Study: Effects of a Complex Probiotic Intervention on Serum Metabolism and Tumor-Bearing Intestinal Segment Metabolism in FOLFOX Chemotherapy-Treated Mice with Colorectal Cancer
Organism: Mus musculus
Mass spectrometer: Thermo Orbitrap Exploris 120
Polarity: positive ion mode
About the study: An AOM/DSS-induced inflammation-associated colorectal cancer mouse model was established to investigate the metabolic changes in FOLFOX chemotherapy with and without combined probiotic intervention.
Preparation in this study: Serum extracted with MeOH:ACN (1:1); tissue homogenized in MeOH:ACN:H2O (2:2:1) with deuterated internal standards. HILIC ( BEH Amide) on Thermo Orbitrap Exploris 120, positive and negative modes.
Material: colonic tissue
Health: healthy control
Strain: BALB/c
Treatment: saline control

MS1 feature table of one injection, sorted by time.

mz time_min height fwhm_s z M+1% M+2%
196.009 3.49 2.4e5 3 - - -
127.123 3.49 2.3e5 13 - - -
184.920 3.49 2.2e5 13 - - -
146.165 3.50 3.3e6 11 - - -
206.048 3.50 6.4e5 3 - - -
246.108 3.50 4.3e5 5 - - -
284.160 3.50 3.0e5 4 - - -
253.924 3.50 2.8e5 11 - - -
218.139 3.50 2.4e5 5 - - -
192.114 3.50 1.9e5 4 - - -
120.097 3.52 2.4e5 8 - - -
75.055 3.52 2.1e5 10 - - -
124.087 3.52 2.0e5 5 - - -
332.095 3.53 1.8e6 3 - - -
174.087 3.53 1.5e6 11 1 7 -
120.065 3.53 1.3e6 13 - - -
354.077 3.53 1.1e6 3 - - -
310.113 3.53 9.8e5 3 - - -
215.139 3.53 9.4e5 5 - - -
210.112 3.53 7.5e5 4 - - -
230.113 3.53 7.3e5 3 - - -
274.092 3.53 7.0e5 3 - - -
234.133 3.53 4.7e5 3 - - -
292.102 3.53 4.3e5 3 - - -
152.070 3.53 3.2e5 15 - - -
74.060 3.53 2.7e5 12 - - -
230.124 3.53 2.7e5 13 - - -
199.119 3.53 2.3e5 5 - - -
179.118 3.53 2.1e5 13 - - -
279.050 3.54 2.7e6 3 - - -
253.015 3.54 2.2e6 3 1 5 -
278.076 3.54 2.1e6 5 1 8 -
213.022 3.54 1.7e6 4 - - -
204.003 3.54 1.4e6 3 - - -
273.043 3.54 1.1e6 4 - - -
431.127 3.54 1.1e6 2 - - -
318.986 3.54 1.0e6 3 - - -
295.025 3.54 9.8e5 3 - - -
379.007 3.54 9.7e5 3 - - -
224.068 3.54 6.8e5 3 - - -
381.073 3.54 5.6e5 3 - - -
175.108 3.54 4.8e5 5 - - -
400.989 3.54 4.7e5 3 - - -
255.145 3.54 4.3e5 3 - - -
88.112 3.54 4.0e5 13 - - -
244.100 3.54 4.0e5 3 - - -
184.073 3.54 4.0e5 3 - - -
375.235 3.54 3.5e5 3 - - -
402.969 3.54 3.3e5 3 - - -
298.000 3.54 3.3e5 6 - - -
260.124 3.54 3.2e5 5 - - -
289.187 3.54 2.7e5 6 - - -
358.979 3.54 2.5e5 4 - - -
358.197 3.54 2.4e5 4 - - -
381.982 3.54 2.3e5 5 - - -
521.283 3.54 2.3e5 3 - - -
190.119 3.54 2.3e5 13 - - -
231.109 3.54 2.1e5 3 - - -
120.011 3.54 2.1e5 4 - - -
231.032 3.54 1.9e5 4 - - -
173.103 3.54 1.8e5 11 - - -
268.988 3.54 1.8e5 4 - - -
169.058 3.55 2.1e6 4 - - -
359.091 3.55 1.3e6 3 - - -
101.071 3.55 9.1e5 5 - - -
281.149 3.55 4.4e5 4 - - -
294.050 3.55 3.9e5 4 - - -
207.014 3.55 3.2e5 7 - - -
185.032 3.55 3.0e5 4 - - -
102.055 3.55 2.9e5 9 - - -
105.068 3.55 2.8e5 3 - - -
276.018 3.55 2.8e5 5 - - -
318.065 3.56 8.0e5 4 - - -
172.097 3.56 7.2e5 3 - - -
109.102 3.56 5.4e5 3 - - -
340.046 3.56 3.9e5 4 - - -
80.049 3.56 2.9e5 4 - - -
359.203 3.56 2.4e5 3 - - -
73.059 3.56 2.3e5 3 - - -
140.118 3.56 2.2e5 13 - - -
444.256 3.56 2.2e5 3 - - -
359.963 3.56 2.2e5 4 - - -
106.050 3.57 2.2e6 5 - - -
150.014 3.57 1.2e6 5 - - -
276.155 3.57 7.1e5 3 - - -
159.168 3.57 6.0e5 14 - - -
202.144 3.57 5.5e5 3 - - -
158.117 3.57 5.4e5 3 - - -
232.017 3.57 4.6e5 5 - - -
337.981 3.57 4.3e5 6 - - -
209.128 3.57 3.5e5 3 - - -
255.978 3.57 3.5e5 4 - - -
345.077 3.57 3.4e5 6 - - -
253.999 3.57 3.4e5 5 - - -
277.960 3.57 3.3e5 5 - - -
277.038 3.57 3.1e5 4 - - -
361.942 3.57 3.0e5 5 - - -
304.049 3.57 2.7e5 4 - - -
171.995 3.57 2.4e5 3 - - -
347.204 3.57 2.4e5 13 - - -
205.118 3.57 2.2e5 13 - - -
259.028 3.57 2.0e5 4 - - -
133.061 3.58 2.7e6 7 1 4 -
83.060 3.58 2.3e6 14 - - -
177.024 3.58 1.8e6 6 1 4 -
283.083 3.58 1.4e6 3 - - -
244.075 3.58 1.1e6 3 - - -
255.097 3.58 1.1e6 7 - - -
74.096 3.58 1.0e6 13 - - -
261.101 3.58 9.8e5 3 - - -
97.076 3.58 6.7e5 14 - - -
247.129 3.58 6.6e5 3 - - -
145.097 3.58 6.0e5 3 - - -
203.114 3.58 5.0e5 5 - - -
146.980 3.58 4.3e5 13 - - -
216.134 3.58 3.4e5 4 - - -
220.106 3.58 3.0e5 3 - - -
238.999 3.58 3.0e5 5 - - -
84.081 3.58 3.0e5 12 - - -
123.055 3.58 2.8e5 9 - - -
87.055 3.58 2.6e5 6 - - -
217.154 3.58 2.4e5 2 - - -
129.102 3.58 2.3e5 12 - - -
319.197 3.58 2.1e5 6 - - -
281.009 3.58 2.1e5 4 - - -
199.007 3.58 1.8e5 5 - - -
170.092 3.59 2.3e6 5 1 7 -
745.420 3.59 1.9e6 3 1 36 -
231.170 3.59 1.6e6 3 - - -
297.144 3.59 1.2e6 3 - - -
199.048 3.59 1.2e6 3 - - -
262.128 3.59 1.1e6 3 - - -
243.012 3.59 1.1e6 3 - - -
182.081 3.59 1.0e6 3 - - -
171.149 3.59 7.5e5 18 - - -
221.030 3.59 7.3e5 3 - - -
304.198 3.59 6.6e5 4 - - -
213.098 3.59 6.0e5 11 - - -
174.112 3.59 5.8e5 3 - - -
131.081 3.59 5.0e5 3 - - -
95.060 3.59 4.9e5 5 - - -
288.228 3.59 4.4e5 4 - - -
238.107 3.59 3.2e5 6 - - -
218.150 3.59 2.9e5 6 - - -
299.057 3.59 2.8e5 3 - - -
257.161 3.61 1.0e6 4 - - -
132.102 3.61 9.5e5 10 - - -
406.132 3.61 3.3e5 9 - - -
272.126 3.61 2.8e5 3 - - -
166.086 3.61 2.6e5 7 - - -
330.188 3.61 2.1e5 7 - - -
226.107 3.62 7.9e5 3 - - -
147.114 3.62 7.9e5 3 - - -
168.077 3.62 5.2e5 4 - - -
301.151 3.62 4.9e5 4 - - -
274.274 3.62 4.8e5 15 - - -
202.071 3.62 3.4e5 3 - - -
259.140 3.62 3.1e5 4 - - -
171.113 3.62 3.1e5 4 - - -
295.970 3.62 2.7e5 5 - - -
164.930 3.62 2.2e5 13 - - -
333.059 3.62 2.0e5 5 - - -
186.149 3.62 2.0e5 3 - - -
196.097 3.63 2.6e6 3 1 12 -
171.088 3.63 1.2e6 3 - - -
277.151 3.63 9.7e5 3 - - -
165.051 3.63 7.3e5 15 - - -
264.119 3.63 5.0e5 3 - - -
172.133 3.63 4.6e5 3 - - -
228.997 3.63 3.6e5 3 - - -
389.215 3.63 3.3e5 3 - - -
246.181 3.63 3.2e5 3 - - -
260.027 3.63 2.4e5 3 - - -
238.045 3.63 2.3e5 3 - - -
175.119 3.64 3.0e6 9 - - -
114.066 3.64 1.7e6 14 - - -
72.081 3.64 1.7e6 12 - - -
89.107 3.64 1.1e6 13 - - -
385.129 3.64 1.1e6 3 - - -
116.070 3.64 1.0e6 12 - - -
213.123 3.64 8.6e5 9 - - -
144.982 3.64 8.5e5 13 - - -
174.149 3.64 8.0e5 3 - - -
274.187 3.64 7.8e5 3 - - -
184.979 3.64 7.5e5 3 - - -
107.967 3.64 6.9e5 14 - - -
157.083 3.64 5.4e5 9 - - -
128.071 3.64 4.3e5 10 - - -
156.076 3.64 4.1e5 7 - - -
188.128 3.64 4.0e5 3 - - -
140.002 3.64 3.9e5 13 - - -
122.081 3.64 3.1e5 11 - - -
227.114 3.64 2.7e5 13 - - -
373.219 3.64 1.8e5 4 - - -
146.165 3.65 3.4e6 3 - - -
184.037 3.65 1.3e6 6 - - -
166.026 3.65 1.1e6 7 - - -
434.189 3.65 6.3e5 3 - - -
90.091 3.65 3.2e5 12 - - -
100.076 3.65 3.1e5 2 - - -
102.128 3.65 2.2e5 16 - - -
362.096 3.66 3.2e6 5 - - -
161.130 3.67 3.0e6 3 - - -
708.234 3.67 2.8e6 3 - - -
90.034 3.67 6.3e5 3 - - -
673.733 3.68 3.3e6 3 2 54 -
240.100 3.68 1.5e6 5 - - -
256.208 3.68 1.2e6 5 - - -
85.813 3.69 2.2e6 3 - - -
280.071 3.69 2.1e6 6 - - -
124.998 3.69 1.9e6 5 - - -
71.073 3.69 1.7e6 5 - - -
98.986 3.69 1.3e6 6 - - -
161.130 3.69 1.3e6 7 - - -
98.983 3.69 1.1e6 6 - - -
88.367 3.69 1.1e6 3 - - -
71.074 3.69 7.6e5 5 - - -
166.064 3.69 7.6e5 5 - - -
86.096 3.71 1.3e6 6 - - -
86.098 3.71 9.2e5 5 - - -
404.130 3.72 2.6e6 5 - - -
266.076 3.72 2.0e6 3 - - -
384.066 3.72 1.8e6 5 - - -
386.120 3.72 1.7e6 7 - - -
274.188 3.72 1.2e6 7 - - -
167.010 3.72 8.0e5 3 - - -
147.076 3.73 2.7e6 3 - - -
244.094 3.73 2.2e6 4 - - -
732.186 3.73 2.1e6 2 - - -
264.040 3.73 1.9e6 6 - - -
225.100 3.73 1.9e6 4 - - -
227.081 3.73 1.5e6 3 - - -
754.167 3.73 7.7e5 3 - - -
480.155 3.74 2.5e6 2 - - -
1098.268 3.74 2.1e6 2 - - -
441.140 3.74 1.3e6 2 - - -
229.058 3.74 1.2e6 3 - - -
84.044 3.75 3.3e6 4 - - -
195.003 3.75 3.3e6 3 - - -
679.147 3.75 3.0e6 3 - - -
905.193 3.75 3.0e6 3 - - -
254.019 3.75 2.9e6 3 - - -
304.161 3.75 2.6e6 3 - - -
102.055 3.75 2.3e6 3 - - -
89.055 3.75 1.9e6 3 - - -
153.071 3.75 1.6e6 3 - - -
560.628 3.75 1.4e6 3 - - -
225.207 3.75 1.3e6 47 - - -
582.610 3.75 1.2e6 3 - - -
320.036 3.75 1.2e6 3 - - -
701.129 3.75 1.1e6 3 - - -
107.065 3.75 1.1e6 3 - - -
927.176 3.75 9.8e5 3 - - -
375.198 3.75 7.4e5 3 - - -
264.144 3.75 5.9e5 3 - - -
176.992 3.75 5.7e5 3 - - -
223.107 3.75 5.0e5 2 - - -
635.326 3.75 4.5e5 3 - - -
173.021 3.75 4.2e5 3 - - -
585.126 3.75 3.9e5 3 - - -
176.103 3.76 1.7e6 9 - - -
712.120 3.76 1.5e6 3 - - -
497.065 3.76 1.4e6 3 - - -
118.086 3.76 1.3e6 49 - - -
578.305 3.76 1.2e6 3 - - -
102.091 3.76 9.8e5 17 - - -
215.139 3.76 9.5e5 3 - - -
219.134 3.76 8.8e5 3 - - -
297.181 3.76 8.4e5 2 1 27 -
197.032 3.76 6.2e5 3 - - -
549.281 3.76 5.5e5 3 - - -
163.116 3.76 5.4e5 14 - - -
734.102 3.76 4.2e5 3 - - -
192.024 3.77 1.6e6 4 - - -
198.038 3.77 1.3e6 3 - - -
242.115 3.77 1.2e6 3 - - -
429.062 3.77 1.0e6 3 - - -
435.076 3.77 7.2e5 2 - - -
367.073 3.77 6.1e5 3 - - -
204.123 3.77 4.1e5 11 - - -
360.124 3.77 3.7e5 5 - - -
175.071 3.78 2.8e6 3 - - -
246.181 3.78 9.2e5 4 - - -
198.085 3.78 8.0e5 5 - - -
290.135 3.78 7.1e5 5 - - -
284.161 3.78 7.1e5 5 - - -
372.142 3.78 6.6e5 3 - - -
385.129 3.78 6.6e5 7 - - -
181.085 3.78 6.6e5 3 - - -
214.006 3.78 6.4e5 4 - - -
264.118 3.78 5.4e5 3 - - -
213.098 3.78 5.3e5 13 - - -
371.241 3.78 4.9e5 4 - - -
220.020 3.78 4.8e5 3 - - -
246.145 3.78 4.1e5 3 - - -
361.059 3.78 4.1e5 3 - - -
440.061 3.78 3.7e5 3 - - -
446.237 3.78 3.2e5 2 - - -
157.061 3.78 3.1e5 3 - - -
186.124 3.78 3.0e5 13 - - -
373.219 3.78 2.6e5 3 - - -
432.222 3.78 2.4e5 7 - - -
388.231 3.78 2.1e5 5 - - -
303.214 3.78 2.0e5 8 - - -
160.142 3.78 1.9e5 3 - - -
365.070 3.78 1.8e5 6 - - -
255.145 3.78 1.8e5 5 - - -
333.058 3.79 1.1e6 6 - - -
274.991 3.79 7.1e5 3 - - -
203.139 3.79 6.4e5 5 - - -
355.040 3.79 6.3e5 3 - - -
265.111 3.79 5.6e5 15 - - -
377.022 3.79 5.5e5 3 - - -
447.725 3.79 5.3e5 3 - - -
253.008 3.79 5.1e5 3 - - -
346.172 3.79 4.6e5 4 - - -
303.177 3.79 3.5e5 3 - - -
201.087 3.79 3.2e5 3 - - -
249.107 3.79 3.2e5 4 - - -
234.123 3.79 3.0e5 4 - - -
345.213 3.79 2.4e5 3 - - -
281.107 3.79 2.3e5 11 - - -
160.097 3.79 2.3e5 25 - - -
369.214 3.79 2.2e5 5 - - -
270.119 3.79 2.0e5 10 - - -
284.135 3.79 2.0e5 13 - - -
414.186 3.79 1.9e5 5 - - -
325.187 3.80 6.5e5 3 - - -
415.047 3.80 5.9e5 3 - - -
231.134 3.80 4.1e5 4 - - -
435.112 3.80 3.8e5 3 - - -
347.044 3.80 3.7e5 3 - - -
255.134 3.80 3.3e5 3 - - -
255.098 3.80 3.0e5 15 - - -
353.058 3.80 2.8e5 3 - - -
369.026 3.80 2.6e5 4 - - -
288.229 3.80 2.3e5 4 - - -
159.113 3.80 2.2e5 25 - - -
220.072 3.80 2.1e5 5 - - -
130.097 3.80 2.0e5 20 - - -
170.092 3.82 1.4e6 16 1 8 -
336.165 3.82 7.6e5 5 - - -
537.278 3.82 4.1e5 6 - - -
176.066 3.82 3.3e5 2 - - -
602.308 3.82 3.1e5 4 - - -
245.124 3.82 3.0e5 3 - - -
168.077 3.82 2.5e5 14 - - -
346.027 3.82 2.2e5 5 - - -
375.040 3.82 1.9e5 3 - - -
134.045 3.83 2.8e6 6 1 4 -
178.009 3.83 2.4e6 5 1 5 -
384.115 3.83 1.8e6 3 - - -
271.165 3.83 1.4e6 3 - - -
174.087 3.83 1.4e6 37 - - -
199.991 3.83 9.2e5 7 - - -
314.171 3.83 9.1e5 7 - - -
333.028 3.83 6.1e5 4 - - -
242.964 3.83 6.0e5 3 - - -
534.144 3.83 5.8e5 3 - - -
260.975 3.83 4.7e5 3 - - -
358.126 3.83 4.4e5 3 - - -
355.010 3.83 4.2e5 4 - - -
88.039 3.83 3.4e5 11 - - -
193.983 3.83 3.1e5 6 - - -
229.154 3.83 3.0e5 16 - - -
345.127 3.83 2.0e5 3 - - -
297.967 3.83 1.9e5 5 - - -
302.063 3.83 1.9e5 5 - - -
177.024 3.83 1.9e5 7 - - -
349.003 3.83 1.8e5 4 - - -
146.165 3.84 2.3e6 9 1 7 -
740.877 3.84 1.8e6 3 2 65 -
72.081 3.84 1.8e6 9 - - -
91.050 3.84 1.7e6 18 - - -
175.108 3.84 1.4e6 3 - - -
112.087 3.84 1.1e6 11 - - -
156.149 3.84 4.2e5 17 - - -
147.113 3.84 3.9e5 15 - - -
107.967 3.84 3.9e5 8 - - -
178.993 3.84 3.1e5 5 - - -
357.213 3.84 3.1e5 3 - - -
364.038 3.84 3.1e5 5 - - -
104.992 3.84 2.9e5 14 - - -
373.051 3.84 2.8e5 4 - - -
84.081 3.84 2.7e5 15 - - -
215.965 3.84 2.4e5 6 - - -
218.138 3.84 2.3e5 3 - - -
149.128 3.84 2.2e5 13 - - -
331.209 3.85 1.5e6 4 1 15 9
156.102 3.85 1.1e6 3 - - -
162.076 3.85 9.7e5 3 - - -
324.097 3.85 9.7e5 3 - - -
299.160 3.85 7.2e5 5 - - -
158.081 3.85 6.2e5 3 - - -
243.037 3.85 4.8e5 3 - - -
265.020 3.85 4.1e5 3 - - -
487.263 3.85 4.0e5 3 - - -
128.953 3.85 3.9e5 8 - - -
417.271 3.85 3.7e5 3 - - -
176.122 3.85 3.3e5 13 - - -
